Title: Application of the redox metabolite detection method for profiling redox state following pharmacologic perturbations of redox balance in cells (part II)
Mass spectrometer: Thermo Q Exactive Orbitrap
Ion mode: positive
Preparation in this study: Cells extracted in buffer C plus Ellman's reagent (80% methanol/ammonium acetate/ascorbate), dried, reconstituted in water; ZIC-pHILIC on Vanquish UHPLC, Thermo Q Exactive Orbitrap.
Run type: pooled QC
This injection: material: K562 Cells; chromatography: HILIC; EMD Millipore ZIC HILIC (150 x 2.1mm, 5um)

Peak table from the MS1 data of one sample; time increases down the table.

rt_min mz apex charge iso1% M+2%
7.71 304.175 3.3e4 - - -
7.71 206.103 3.2e4 - - -
7.71 250.891 3.1e4 - - -
7.71 123.080 2.8e4 - - -
7.75 164.930 6.8e4 - - -
7.75 128.082 5.0e4 - - -
7.75 101.060 3.8e4 - - -
7.75 233.063 3.8e4 - - -
7.78 236.014 8.4e4 - - -
7.78 202.082 5.8e4 - - -
7.78 385.128 5.6e4 - - -
7.78 207.124 3.8e4 - - -
7.78 143.082 2.9e4 - - -
7.82 197.090 1.5e5 - - -
7.82 144.102 1.5e5 - - -
7.82 140.118 4.1e4 - - -
7.82 158.118 4.0e4 - - -
7.82 429.278 2.9e4 - - -
7.85 316.188 1.1e5 - - -
7.85 198.089 1.0e5 - - -
7.85 810.133 1.0e5 - - -
7.85 156.102 8.1e4 - - -
7.85 186.160 7.7e4 - - -
7.85 213.123 7.6e4 - - -
7.85 708.513 5.1e4 - - -
7.85 244.079 4.6e4 - - -
7.85 234.005 4.6e4 - - -
7.85 685.202 4.4e4 - - -
7.85 296.051 4.4e4 - - -
7.85 204.124 4.3e4 - - -
7.85 130.086 4.2e4 - - -
7.85 280.162 4.1e4 - - -
7.85 152.082 4.0e4 - - -
7.85 230.140 3.8e4 - - -
7.85 463.147 3.8e4 - - -
7.85 492.404 3.5e4 - - -
7.85 156.113 3.0e4 - - -
7.85 198.112 2.8e4 - - -
7.85 208.934 2.7e4 - - -
7.89 235.080 1.6e5 - - -
